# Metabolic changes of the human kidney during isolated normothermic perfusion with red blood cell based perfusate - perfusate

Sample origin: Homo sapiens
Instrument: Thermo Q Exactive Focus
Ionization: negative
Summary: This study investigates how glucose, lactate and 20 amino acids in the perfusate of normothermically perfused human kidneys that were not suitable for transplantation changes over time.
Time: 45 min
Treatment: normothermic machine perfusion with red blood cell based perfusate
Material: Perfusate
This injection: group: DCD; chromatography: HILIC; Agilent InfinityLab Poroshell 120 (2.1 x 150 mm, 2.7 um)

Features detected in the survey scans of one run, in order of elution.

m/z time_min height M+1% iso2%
221.049 8.24 6.0e4 - -
117.049 8.24 3.4e4 - -
243.047 8.24 3.2e4 - -
363.150 8.24 2.9e5 - -
292.115 8.24 3.3e4 - -
158.910 8.25 3.2e4 - -
116.035 8.26 6.8e4 - -
119.000 8.26 4.1e4 - -
119.001 8.26 3.2e4 - -
364.154 8.27 4.1e4 - -
249.061 8.27 3.2e4 - -
279.089 8.27 3.1e5 14 -
181.137 8.28 9.8e4 - -
71.014 8.29 2.3e5 - -
229.119 8.29 2.0e5 - -
309.102 8.29 1.1e5 - -
326.109 8.29 8.0e4 - -
328.125 8.30 2.6e5 15 -
71.014 8.30 2.1e5 - -
185.993 8.30 4.4e4 - -
332.096 8.30 4.3e4 - -
227.960 8.31 2.1e5 - -
279.060 8.31 4.7e4 - -
210.038 8.32 1.4e5 16 -
213.013 8.32 7.6e4 - -
243.097 8.32 7.5e4 - -
228.081 8.32 4.2e4 - -
315.142 8.32 4.8e4 - -
129.032 8.32 3.4e4 - -
450.147 8.32 3.3e4 - -
415.121 8.33 1.0e5 - -
227.129 8.33 5.2e4 - -
125.900 8.33 3.5e4 - -
373.141 8.33 1.8e5 - -
181.139 8.33 7.1e4 - -
150.017 8.33 3.7e4 - -
151.040 8.34 4.3e4 - -
71.014 8.35 2.3e5 - -
312.166 8.35 9.3e4 - -
346.150 8.36 1.3e5 - -
